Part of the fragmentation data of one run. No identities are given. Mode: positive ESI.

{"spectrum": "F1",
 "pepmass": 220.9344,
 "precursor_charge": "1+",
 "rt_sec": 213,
 "mass": [90.9772,111.9695,119.0494,135.0459,139.9646,163.0412,163.0769,175.0309,178.1252,198.0206],
 "intensity": [1000,69,365,141,73,212,67,56,360,51]}

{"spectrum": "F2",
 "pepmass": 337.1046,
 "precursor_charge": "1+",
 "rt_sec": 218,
 "mass": [84.8897,103.1394,149.0725,229.1189,273.1032,291.1169,296.1545,337.1045],
 "intensity": [30,26,55,30,95,139,46,1000]}

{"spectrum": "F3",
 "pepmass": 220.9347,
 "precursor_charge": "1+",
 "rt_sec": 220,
 "mass": [90.9772,91.0556,119.0507,135.0463,139.9650,163.0408,163.0775,174.9865,178.1229,198.0212],
 "intensity": [1000,148,281,123,63,148,140,62,406,155]}

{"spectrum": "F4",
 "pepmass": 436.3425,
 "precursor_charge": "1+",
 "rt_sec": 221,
 "mass": [149.0233,150.0284,167.0361,338.8570,339.8684,418.8773],
 "intensity": [1000,102,192,20,21,23]}

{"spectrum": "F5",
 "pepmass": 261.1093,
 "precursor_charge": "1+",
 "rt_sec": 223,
 "mass": [77.0947,90.9771,112.9710,123.0808,149.0252],
 "intensity": [66,1000,77,99,408]}

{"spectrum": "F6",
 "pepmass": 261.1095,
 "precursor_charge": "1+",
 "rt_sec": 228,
 "mass": [80.1012,90.9772,115.0903,149.0254,150.0284,214.2188],
 "intensity": [75,1000,71,543,76,124]}

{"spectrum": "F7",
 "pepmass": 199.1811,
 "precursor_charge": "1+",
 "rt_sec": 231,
 "mass": [100.0774,125.0029,128.9527,135.9475,140.0489,146.9635,153.9582,158.9641,176.9747,199.1839],
 "intensity": [458,438,1000,304,377,877,263,444,197,679]}

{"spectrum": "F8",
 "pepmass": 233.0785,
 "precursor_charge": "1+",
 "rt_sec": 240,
 "mass": [88.0231,99.9884,117.9991,136.0097,188.9700,193.9321,206.9803,211.9437,216.1422,233.0783],
 "intensity": [177,251,268,64,61,61,55,69,54,1000]}

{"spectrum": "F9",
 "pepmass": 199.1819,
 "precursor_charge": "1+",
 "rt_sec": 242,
 "mass": [100.0761,125.0030,128.9525,135.9453,140.0469,146.9613,153.9561,158.1538,158.9636,199.1803],
 "intensity": [296,203,556,205,245,395,160,1000,226,429]}

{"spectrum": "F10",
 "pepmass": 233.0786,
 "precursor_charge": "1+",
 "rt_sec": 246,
 "mass": [88.0229,99.9875,117.9995,118.0870,160.9062,193.1335,193.9315,206.9815,211.9432,233.0779],
 "intensity": [217,398,283,78,60,62,116,105,114,1000]}

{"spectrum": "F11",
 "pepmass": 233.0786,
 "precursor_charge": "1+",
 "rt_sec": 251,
 "mass": [88.0228,99.9874,117.9990,136.0094,188.9699,193.1331,193.9318,206.9807,211.9424,233.0777],
 "intensity": [127,413,353,63,70,87,81,122,104,1000]}

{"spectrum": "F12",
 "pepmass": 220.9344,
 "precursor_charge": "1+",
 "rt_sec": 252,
 "mass": [90.9771,91.0555,111.9698,119.0496,135.0455,157.9752,163.0408,163.0769,178.1251,198.0204],
 "intensity": [1000,106,59,323,60,108,117,111,381,63]}

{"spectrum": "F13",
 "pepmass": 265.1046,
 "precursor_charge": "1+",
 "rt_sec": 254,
 "mass": [85.0655,101.0891,102.9505,126.0266,135.8541,167.1094,174.1782,193.0868,220.9084,247.1372],
 "intensity": [746,692,717,774,700,715,683,761,747,1000]}

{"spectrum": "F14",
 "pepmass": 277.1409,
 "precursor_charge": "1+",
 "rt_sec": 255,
 "mass": [80.9490,90.9726,90.9779,91.0554,149.0252,167.0349,213.9247,219.0603],
 "intensity": [207,42,188,44,1000,48,160,201]}

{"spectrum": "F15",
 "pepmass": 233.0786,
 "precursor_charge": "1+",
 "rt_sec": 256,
 "mass": [88.0227,99.9876,117.9977,118.0872,179.1087,193.1328,193.9323,206.9816,211.9870,233.0821],
 "intensity": [204,449,478,109,64,91,80,240,94,1000]}

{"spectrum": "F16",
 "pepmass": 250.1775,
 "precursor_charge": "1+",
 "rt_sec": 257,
 "mass": [95.0866,115.9604,123.0820,133.9715,143.1561,166.1567,213.1313,226.9560,233.1559,250.1771],
 "intensity": [73,66,61,303,66,62,66,75,74,1000]}

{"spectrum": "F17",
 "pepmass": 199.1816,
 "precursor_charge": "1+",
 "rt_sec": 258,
 "mass": [100.0761,125.0026,128.9524,135.9454,140.0467,146.9614,153.9560,158.9616,176.9743,199.1810],
 "intensity": [727,347,1000,329,462,816,306,480,218,846]}

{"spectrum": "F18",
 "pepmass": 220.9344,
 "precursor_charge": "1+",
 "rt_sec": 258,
 "mass": [90.9772,91.0554,119.0508,135.0455,139.9642,157.9753,163.0412,163.0762,178.1253,198.0197],
 "intensity": [1000,148,511,67,62,142,240,99,437,120]}

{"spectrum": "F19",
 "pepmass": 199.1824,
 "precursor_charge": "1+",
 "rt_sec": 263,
 "mass": [100.0772,114.0566,125.0043,128.9508,135.9455,140.0487,146.9614,153.9580,158.9640,199.1813],
 "intensity": [496,215,231,1000,344,338,709,254,349,735]}

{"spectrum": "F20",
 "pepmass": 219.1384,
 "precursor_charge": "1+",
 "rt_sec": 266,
 "mass": [90.9771,119.0865,163.0773,172.9543,190.9655,198.0213,203.1462,205.1257,205.1596,219.1379],
 "intensity": [863,38,121,93,42,44,113,112,33,1000]}

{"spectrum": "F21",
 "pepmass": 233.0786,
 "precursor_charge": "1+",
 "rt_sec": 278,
 "mass": [88.0226,99.9885,117.9992,136.0098,188.9704,193.1240,193.9323,206.9807,211.9427,233.0785],
 "intensity": [98,301,220,80,75,75,87,76,92,1000]}

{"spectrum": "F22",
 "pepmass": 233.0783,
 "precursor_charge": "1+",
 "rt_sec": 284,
 "mass": [88.0225,99.9885,117.9993,136.0091,174.1290,193.1335,193.9326,206.9808,211.9422,233.0784],
 "intensity": [136,261,272,69,69,84,93,90,66,1000]}

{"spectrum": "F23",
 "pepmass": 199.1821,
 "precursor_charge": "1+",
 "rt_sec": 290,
 "mass": [95.0504,100.0760,125.9625,128.9510,135.9455,140.0469,146.9611,153.9579,158.9638,199.1837],
 "intensity": [270,738,197,677,433,521,654,246,336,1000]}

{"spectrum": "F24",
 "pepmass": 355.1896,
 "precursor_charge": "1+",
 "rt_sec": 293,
 "mass": [90.9771,164.0846,191.1089,213.1433,220.9380,288.9235,299.1276,300.1345,308.9052,309.9052],
 "intensity": [1000,180,109,161,590,137,563,136,522,111]}

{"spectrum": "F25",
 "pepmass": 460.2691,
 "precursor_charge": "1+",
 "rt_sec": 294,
 "mass": [107.0871,119.0858,120.0906,135.0804,140.0694,154.1170,308.7129],
 "intensity": [24,1000,105,221,47,24,24]}

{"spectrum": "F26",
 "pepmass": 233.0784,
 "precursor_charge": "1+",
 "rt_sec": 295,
 "mass": [75.1079,88.0226,99.9881,117.9986,118.0874,133.1011,193.9327,206.9809,211.9425,233.0780],
 "intensity": [52,72,128,90,73,60,78,86,90,1000]}

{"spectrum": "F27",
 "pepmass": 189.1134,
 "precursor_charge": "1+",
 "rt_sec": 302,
 "mass": [105.9646,107.0607,116.9675,139.9839,144.1402,148.0889,149.0233,167.9659,167.9795,189.1158],
 "intensity": [150,815,52,153,44,781,740,56,216,1000]}

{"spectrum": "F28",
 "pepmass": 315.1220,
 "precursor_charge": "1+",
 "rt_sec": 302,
 "mass": [81.0710,95.0867,105.0340,106.0382,109.1026,149.0597,150.0633,159.1198,275.1668,315.1257],
 "intensity": [21,18,211,17,20,1000,134,12,43,34]}

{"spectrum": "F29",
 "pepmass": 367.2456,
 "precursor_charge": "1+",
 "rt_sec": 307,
 "mass": [97.0661,112.9911,117.8952,133.1015,259.2070,321.2399,322.2468,327.1987,367.2439],
 "intensity": [41,40,29,37,45,616,81,245,1000]}

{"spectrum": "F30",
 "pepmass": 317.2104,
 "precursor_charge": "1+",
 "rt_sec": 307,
 "mass": [81.0710,83.0865,95.0864,109.1022,165.0566,221.1196,271.2089,273.1877,299.2047,301.1848],
 "intensity": [539,481,392,502,436,404,475,564,1000,500]}

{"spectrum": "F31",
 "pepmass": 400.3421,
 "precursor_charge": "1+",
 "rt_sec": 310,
 "mass": [172.1359,173.1391,284.2585,285.2621,296.2656,296.3002,297.2982,298.3062,355.1939,400.3418],
 "intensity": [1000,149,680,205,61,930,682,53,69,980]}

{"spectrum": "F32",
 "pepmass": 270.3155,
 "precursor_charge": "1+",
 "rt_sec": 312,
 "mass": [81.0714,83.0871,90.0566,95.0872,97.1029,109.1030,111.1186,123.1188,135.0826,135.1188],
 "intensity": [501,422,750,1000,340,668,219,289,188,345]}

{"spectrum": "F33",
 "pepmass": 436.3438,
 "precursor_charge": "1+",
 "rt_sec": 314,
 "mass": [133.9449,149.0232,167.0363,190.1212,207.0157,207.8409],
 "intensity": [52,1000,229,55,48,52]}

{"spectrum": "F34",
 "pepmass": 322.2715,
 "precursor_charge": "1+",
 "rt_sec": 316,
 "mass": [81.0713,95.0864,119.0866,127.0766,245.1933,259.2076,277.1144,287.2061,305.2108,322.2717],
 "intensity": [59,46,30,31,54,50,94,63,161,1000]}

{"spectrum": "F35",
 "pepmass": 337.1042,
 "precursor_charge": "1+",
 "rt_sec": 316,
 "mass": [81.0710,95.0868,109.1025,121.1023,149.0726,171.1193,297.1856,303.2372,321.2464,337.1038],
 "intensity": [27,33,30,24,102,24,28,117,34,1000]}

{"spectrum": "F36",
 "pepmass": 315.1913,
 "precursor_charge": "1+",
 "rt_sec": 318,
 "mass": [95.0869,105.0339,109.1024,149.0596,150.0643,213.1296,231.1412,269.1924,271.2078,315.1907],
 "intensity": [68,172,39,820,58,30,91,34,31,1000]}

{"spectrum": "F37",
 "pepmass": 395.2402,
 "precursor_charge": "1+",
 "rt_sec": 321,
 "mass": [303.2291,335.1730,336.1758,349.1942,349.2344,350.2385,354.1843,355.1898,379.3131,395.2395],
 "intensity": [138,59,46,30,425,110,19,44,98,1000]}

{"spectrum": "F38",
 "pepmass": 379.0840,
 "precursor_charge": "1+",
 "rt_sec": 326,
 "mass": [89.0610,149.0234,222.9723,238.9674,248.9522,266.9583,291.1241,323.0269,337.1876,339.1638],
 "intensity": [212,411,399,157,158,1000,266,187,190,147]}

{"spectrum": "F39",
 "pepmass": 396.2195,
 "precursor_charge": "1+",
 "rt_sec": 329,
 "mass": [309.1509,333.1511,335.1668,336.1690,337.1822,338.1853,353.1761,355.1929,356.1960,378.2100],
 "intensity": [50,65,297,78,1000,285,54,794,216,43]}

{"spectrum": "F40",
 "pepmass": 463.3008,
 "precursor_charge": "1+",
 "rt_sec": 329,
 "mass": [127.0373,140.0681,143.0386,144.0437,179.0726,238.9823,385.2978,395.1933,423.1829,463.3027],
 "intensity": [10,35,246,10,10,41,17,26,9,1000]}

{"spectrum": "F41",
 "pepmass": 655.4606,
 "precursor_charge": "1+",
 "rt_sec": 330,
 "mass": [335.1664,337.1820,338.1852,353.1761,355.1927,356.1956,371.1876,372.1911,373.1962,655.4585],
 "intensity": [232,1000,265,64,845,201,56,73,101,105]}

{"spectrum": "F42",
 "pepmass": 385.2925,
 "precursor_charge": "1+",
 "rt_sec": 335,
 "mass": [81.0711,85.0772,95.0869,109.1026,120.9679,121.1025,149.1339,233.0957,345.2427,385.2980],
 "intensity": [37,24,59,85,76,28,26,63,82,1000]}

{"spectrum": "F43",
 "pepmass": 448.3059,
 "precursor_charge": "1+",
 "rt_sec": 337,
 "mass": [145.0648,201.1273,202.1307,257.1898,273.1484,301.1432,319.1537,320.1571,375.2164,376.2198],
 "intensity": [319,1000,166,180,197,218,589,138,704,222]}

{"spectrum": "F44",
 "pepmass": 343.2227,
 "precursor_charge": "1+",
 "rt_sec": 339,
 "mass": [81.0712,89.0611,90.9780,95.0870,97.1026,100.0772,105.0350,156.1382,163.0775,343.2229],
 "intensity": [57,56,63,66,74,75,178,496,277,1000]}

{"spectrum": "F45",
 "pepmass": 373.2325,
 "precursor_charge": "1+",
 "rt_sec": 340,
 "mass": [90.9771,97.1011,109.1010,201.1268,327.2267,328.2301,329.2426,373.2328],
 "intensity": [605,13,15,13,1000,245,39,238]}

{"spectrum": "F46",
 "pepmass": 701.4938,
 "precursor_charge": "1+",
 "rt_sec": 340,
 "mass": [90.9771,327.2267,328.2301,351.2502,373.2321,374.2355,375.2395],
 "intensity": [481,1000,223,24,998,237,18]}

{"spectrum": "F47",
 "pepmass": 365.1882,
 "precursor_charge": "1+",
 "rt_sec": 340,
 "mass": [279.1036,281.1193,299.1302,301.1458,302.1493,303.1463,319.1564,320.1597,321.1577,337.1667],
 "intensity": [166,259,298,968,180,182,1000,197,190,115]}

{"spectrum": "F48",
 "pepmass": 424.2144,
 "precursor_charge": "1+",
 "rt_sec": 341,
 "mass": [333.1507,335.1665,336.1694,337.1822,338.1854,339.1863,353.1769,355.1929,356.1959,378.2085],
 "intensity": [76,320,91,1000,278,48,80,975,271,47]}

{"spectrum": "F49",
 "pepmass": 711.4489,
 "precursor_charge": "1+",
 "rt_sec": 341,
 "mass": [333.1574,335.1662,336.1810,337.1820,338.1852,355.1509,355.1926,356.1959,619.4495,620.4503],
 "intensity": [42,231,58,1000,246,46,832,209,61,24]}

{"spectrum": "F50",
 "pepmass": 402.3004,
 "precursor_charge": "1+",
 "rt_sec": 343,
 "mass": [129.0183,133.0648,141.0909,171.1378,189.1273,245.1903,273.1482,274.1513,329.2108,330.2143],
 "intensity": [73,575,214,66,292,81,1000,216,585,156]}

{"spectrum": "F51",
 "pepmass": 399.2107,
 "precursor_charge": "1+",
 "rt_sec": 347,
 "mass": [81.0709,83.0867,95.0866,97.1026,121.9676,156.1405,199.0752,243.0739,327.2034,399.2106],
 "intensity": [28,43,25,21,23,59,30,26,31,1000]}

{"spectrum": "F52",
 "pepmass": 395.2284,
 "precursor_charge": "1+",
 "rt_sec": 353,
 "mass": [173.0132,174.9904,177.0077,189.0083,303.2332,331.1768,333.1798,349.1942,349.2408,350.2442],
 "intensity": [257,436,291,513,316,697,262,539,1000,354]}

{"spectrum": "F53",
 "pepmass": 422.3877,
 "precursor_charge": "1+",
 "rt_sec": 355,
 "mass": [85.0772,85.1025,89.0602,133.0876,195.1224,335.1727,337.1826,355.1995,387.3246,405.3581],
 "intensity": [130,174,1000,514,448,183,464,475,213,277]}

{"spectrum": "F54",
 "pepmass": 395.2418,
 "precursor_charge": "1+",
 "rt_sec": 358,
 "mass": [174.9920,177.0077,189.0072,303.2340,313.1717,331.1776,349.1949,349.2407,350.2432,395.2413],
 "intensity": [42,50,49,107,43,151,128,319,49,1000]}

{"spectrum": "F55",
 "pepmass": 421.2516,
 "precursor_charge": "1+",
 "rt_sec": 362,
 "mass": [335.1655,337.1818,339.1962,355.1927,357.2082,358.2118,359.2094,375.2175,376.2222,377.2208],
 "intensity": [251,250,149,329,1000,355,197,548,183,148]}

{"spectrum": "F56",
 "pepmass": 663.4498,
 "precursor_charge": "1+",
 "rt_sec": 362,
 "mass": [327.0775,383.1402,439.2030,440.2061,495.2654,496.2681,551.3269,552.3313,607.3901,608.3967],
 "intensity": [218,479,677,189,1000,352,523,224,408,153]}

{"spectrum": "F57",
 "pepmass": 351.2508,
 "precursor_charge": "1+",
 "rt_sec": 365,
 "mass": [81.0711,83.0868,85.0771,95.0870,97.1026,109.1025,111.1178,305.2168,305.2485,312.3270],
 "intensity": [299,303,277,932,610,652,260,307,489,1000]}

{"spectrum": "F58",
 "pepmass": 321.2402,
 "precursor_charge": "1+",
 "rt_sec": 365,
 "mass": [81.0711,83.0867,95.0868,98.0013,98.9856,123.1180,149.0249,287.2063,305.2149,321.2415],
 "intensity": [78,64,183,73,279,91,69,63,69,1000]}

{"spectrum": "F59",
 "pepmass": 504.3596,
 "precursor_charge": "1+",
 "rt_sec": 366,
 "mass": [235.0515,291.1142,292.1236,347.1765,348.1803,403.2390,404.2501,447.3510,459.3036,460.3129],
 "intensity": [258,503,153,1000,297,453,157,50,268,59]}

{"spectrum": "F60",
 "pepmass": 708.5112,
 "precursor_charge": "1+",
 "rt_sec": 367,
 "mass": [383.1400,439.2029,495.2653,496.2688,551.3280,552.3311,607.3905,608.3943,663.4527,664.4564],
 "intensity": [254,553,1000,384,499,229,501,252,403,259]}

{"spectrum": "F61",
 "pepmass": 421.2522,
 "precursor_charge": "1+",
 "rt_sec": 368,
 "mass": [335.1727,337.1829,339.1984,355.1923,357.2083,358.2110,359.2096,375.2253,376.2293,377.2277],
 "intensity": [199,211,154,223,1000,277,201,416,110,116]}

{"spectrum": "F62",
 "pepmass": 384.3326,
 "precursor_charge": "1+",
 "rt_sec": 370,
 "mass": [81.0712,83.0868,92.0540,95.0870,97.1025,109.1029,111.1185,338.3415,367.3572,384.3287],
 "intensity": [35,49,74,47,44,36,42,110,88,1000]}

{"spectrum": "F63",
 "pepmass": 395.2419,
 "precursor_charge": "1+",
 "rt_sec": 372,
 "mass": [110.0727,112.0882,174.9922,189.0071,303.2346,327.1660,331.1800,349.1955,349.2336,395.2413],
 "intensity": [147,53,55,83,128,54,102,115,474,1000]}

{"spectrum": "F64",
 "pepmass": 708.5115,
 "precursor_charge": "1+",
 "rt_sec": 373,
 "mass": [383.1410,439.2039,495.2651,496.2693,551.3267,552.3315,607.3904,608.4069,663.4522,664.4586],
 "intensity": [305,725,1000,403,463,275,445,215,404,275]}

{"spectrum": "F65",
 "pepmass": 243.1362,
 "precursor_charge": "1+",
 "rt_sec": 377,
 "mass": [110.0729,121.1029,161.0822,163.1504,179.0928,180.1749,202.1086,220.1191,226.1800,243.1355],
 "intensity": [125,108,779,134,180,211,1000,620,697,423]}

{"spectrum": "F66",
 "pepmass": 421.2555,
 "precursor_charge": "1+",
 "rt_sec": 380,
 "mass": [89.0611,149.0244,335.1730,337.1868,355.1970,357.2080,358.2143,359.2129,375.2263,377.2267],
 "intensity": [344,136,285,126,260,1000,240,139,423,144]}

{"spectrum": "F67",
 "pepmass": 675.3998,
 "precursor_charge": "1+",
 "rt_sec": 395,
 "mass": [98.9846,117.0925,146.9334,226.8790,226.8996,228.8990,513.6885],
 "intensity": [254,11,159,56,1000,35,10]}

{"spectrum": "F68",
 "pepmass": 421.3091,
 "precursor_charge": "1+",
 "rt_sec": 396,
 "mass": [89.0609,195.1244,309.1850,310.1930,335.1718,357.2148,365.2470,366.2501,367.2573,421.3096],
 "intensity": [5,5,50,7,5,17,182,57,7,1000]}

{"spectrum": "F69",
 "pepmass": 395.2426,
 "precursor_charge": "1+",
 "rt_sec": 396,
 "mass": [81.0711,85.0772,95.0864,110.0725,303.2321,331.1785,349.1969,349.2412,350.2450,395.2402],
 "intensity": [61,73,69,64,94,56,89,375,66,1000]}

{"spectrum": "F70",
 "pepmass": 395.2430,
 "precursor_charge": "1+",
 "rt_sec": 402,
 "mass": [81.0710,85.0774,110.0727,174.9924,287.2059,303.2323,304.2380,349.1970,349.2408,395.2411],
 "intensity": [48,43,41,43,49,64,59,84,346,1000]}

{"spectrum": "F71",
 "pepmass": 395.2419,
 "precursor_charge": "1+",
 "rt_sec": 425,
 "mass": [85.0770,95.0871,110.0724,112.0884,303.2338,304.2337,331.1808,349.2346,350.2432,395.2406],
 "intensity": [45,34,42,46,133,30,94,338,61,1000]}

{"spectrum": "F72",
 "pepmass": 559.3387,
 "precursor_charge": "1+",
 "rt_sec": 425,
 "mass": [95.0506,127.0229,128.9230,204.9541,222.9646,223.9678,279.0270,280.0351,281.0241,335.0893],
 "intensity": [72,65,81,102,658,62,1000,126,60,187]}

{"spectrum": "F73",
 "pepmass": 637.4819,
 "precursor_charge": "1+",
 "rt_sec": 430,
 "mass": [191.1092,233.1896,295.1715,349.2158,405.3040,433.2810,451.2914,563.4076,619.4720,620.4749],
 "intensity": [195,693,295,214,155,181,151,292,1000,635]}

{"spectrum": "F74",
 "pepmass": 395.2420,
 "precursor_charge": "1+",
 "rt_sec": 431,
 "mass": [110.0722,112.0882,116.9731,206.1201,303.2346,349.1952,349.2413,350.2448,379.3168,395.2404],
 "intensity": [29,25,19,21,115,72,378,90,20,1000]}

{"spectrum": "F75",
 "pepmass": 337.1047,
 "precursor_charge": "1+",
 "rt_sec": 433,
 "mass": [83.0869,95.0865,97.1024,104.0924,109.1020,110.0725,112.0879,114.0928,291.1942,321.3196],
 "intensity": [1000,346,416,244,265,245,273,274,234,436]}

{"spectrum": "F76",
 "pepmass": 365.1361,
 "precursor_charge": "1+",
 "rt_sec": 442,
 "mass": [110.0732,112.0880,251.0200,259.3217,296.0650,303.2377,319.2295,324.0970,355.7162,365.1354],
 "intensity": [55,60,49,46,50,166,213,48,48,1000]}

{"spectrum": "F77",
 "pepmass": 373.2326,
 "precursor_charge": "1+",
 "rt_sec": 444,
 "mass": [85.0775,90.9771,101.8802,315.9473,316.8752,327.1940,327.2267,328.2368,373.2363],
 "intensity": [43,775,34,39,43,93,1000,218,264]}

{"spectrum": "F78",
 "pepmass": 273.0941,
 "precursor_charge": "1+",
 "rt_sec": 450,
 "mass": [97.0665,110.0727,146.9999,150.1045,165.0085,167.0065,174.0088,176.0071,232.0725,273.0941],
 "intensity": [63,78,156,97,242,104,324,142,80,1000]}

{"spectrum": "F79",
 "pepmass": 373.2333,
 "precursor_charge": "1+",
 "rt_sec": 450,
 "mass": [90.9772,110.0732,157.0498,204.9961,315.1620,327.1936,327.2266,328.2367,329.2501,373.2386],
 "intensity": [631,39,32,31,30,89,1000,295,30,202]}

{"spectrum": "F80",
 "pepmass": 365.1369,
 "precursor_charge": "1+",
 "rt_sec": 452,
 "mass": [110.0729,112.0888,162.9993,181.0075,184.8904,256.8769,303.2335,306.8137,319.2302,365.1352],
 "intensity": [50,31,45,32,52,40,78,36,63,1000]}

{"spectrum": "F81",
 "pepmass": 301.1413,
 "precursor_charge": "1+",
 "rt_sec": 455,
 "mass": [107.0231,109.0769,110.0724,111.0930,112.0882,137.0607,137.0830,150.1038,237.0457,261.1876],
 "intensity": [935,977,828,729,1000,789,701,788,755,887]}

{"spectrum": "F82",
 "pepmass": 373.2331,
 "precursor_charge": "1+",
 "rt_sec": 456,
 "mass": [90.9772,222.0600,249.0732,327.1935,327.2266,328.2305,373.2376],
 "intensity": [637,27,28,82,1000,265,287]}

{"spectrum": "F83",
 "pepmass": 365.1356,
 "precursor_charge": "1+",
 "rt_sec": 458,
 "mass": [90.9775,110.0725,112.0877,161.0723,162.9996,163.1007,243.1758,303.2346,319.2294,365.1350],
 "intensity": [49,67,43,34,68,32,38,60,47,1000]}

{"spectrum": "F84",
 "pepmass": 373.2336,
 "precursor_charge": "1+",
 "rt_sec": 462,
 "mass": [80.9490,90.9771,151.0794,262.1391,325.6903,327.1933,327.2267,328.2296,329.2477,373.2368],
 "intensity": [38,767,21,23,20,85,1000,282,35,255]}

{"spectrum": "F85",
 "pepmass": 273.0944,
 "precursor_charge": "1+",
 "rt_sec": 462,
 "mass": [80.9492,146.9993,150.1045,165.0108,167.0091,174.0112,176.0083,232.0720,233.0794,273.0941],
 "intensity": [80,44,61,116,61,136,43,50,53,1000]}

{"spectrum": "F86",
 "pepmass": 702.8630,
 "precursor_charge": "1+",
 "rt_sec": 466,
 "mass": [80.9484,90.9771,158.9641,159.9677,216.9230,226.9514,227.9549,294.9383,362.9260,430.9137],
 "intensity": [21,378,471,15,17,1000,40,68,185,54]}

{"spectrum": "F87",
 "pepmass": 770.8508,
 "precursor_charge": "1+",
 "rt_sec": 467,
 "mass": [80.9492,90.9781,158.9640,216.9263,226.9203,226.9514,227.9584,294.9439,362.9260,430.9141],
 "intensity": [40,338,436,64,36,1000,29,58,212,133]}

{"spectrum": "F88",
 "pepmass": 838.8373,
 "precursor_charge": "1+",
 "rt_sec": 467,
 "mass": [80.9493,90.9781,158.9640,216.9260,226.9309,226.9514,294.9428,296.8696,362.9255,430.9118],
 "intensity": [75,385,426,93,52,1000,74,63,176,141]}

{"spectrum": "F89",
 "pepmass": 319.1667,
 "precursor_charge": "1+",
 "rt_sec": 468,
 "mass": [90.9772,184.8889,216.8524,234.8602,252.8797,256.8439,272.8598,273.8622,274.8545,319.1663],
 "intensity": [58,211,24,65,33,67,63,27,270,1000]}

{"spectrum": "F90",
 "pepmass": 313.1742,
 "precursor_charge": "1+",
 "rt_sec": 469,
 "mass": [124.0871,149.0598,192.9106,248.9004,266.9112,267.8976,268.9135,290.9128,308.9000,313.1766],
 "intensity": [538,659,526,1000,820,823,603,749,520,715]}

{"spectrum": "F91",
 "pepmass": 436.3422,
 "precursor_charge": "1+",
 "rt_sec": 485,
 "mass": [90.9779,149.0233,150.0287,167.0363,279.1639],
 "intensity": [56,1000,115,187,39]}

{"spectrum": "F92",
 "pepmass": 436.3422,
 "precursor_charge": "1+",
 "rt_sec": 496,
 "mass": [149.0233,150.0284,167.0336,173.8849,233.2746,252.9556],
 "intensity": [1000,112,255,18,18,20]}

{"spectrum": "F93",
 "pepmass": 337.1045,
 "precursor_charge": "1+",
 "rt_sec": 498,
 "mass": [82.9458,100.0947,315.8897],
 "intensity": [429,483,1000]}

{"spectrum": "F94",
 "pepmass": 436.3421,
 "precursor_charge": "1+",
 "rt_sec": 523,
 "mass": [85.0072,149.0232,150.0267,167.0362,203.9984,204.0177,221.1146,315.1650],
 "intensity": [14,1000,110,182,19,16,14,17]}

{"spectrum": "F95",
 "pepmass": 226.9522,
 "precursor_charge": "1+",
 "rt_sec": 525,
 "mass": [90.9771,109.1026,113.9653,123.0817,163.9405,181.9527,184.9705,186.9588,200.9199,208.9453],
 "intensity": [1000,181,148,151,295,80,145,76,78,81]}

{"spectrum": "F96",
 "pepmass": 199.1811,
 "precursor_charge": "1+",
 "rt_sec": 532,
 "mass": [100.0762,125.0042,128.9509,135.9455,140.0468,146.9613,153.9560,155.9768,158.9613,199.1806],
 "intensity": [244,286,1000,344,320,774,240,292,429,316]}

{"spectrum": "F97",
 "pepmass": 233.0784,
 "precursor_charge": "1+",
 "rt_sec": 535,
 "mass": [84.9608,88.0226,99.9885,113.9651,117.9987,188.9263,193.9332,204.9361,211.9438,233.0819],
 "intensity": [128,129,296,249,115,118,415,96,294,1000]}

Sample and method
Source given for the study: drinking fountain
Mass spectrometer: Q Exactive
Preparation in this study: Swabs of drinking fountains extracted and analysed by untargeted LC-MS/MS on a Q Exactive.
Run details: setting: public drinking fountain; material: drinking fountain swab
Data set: Wide MS Course Human Habitat Group 5
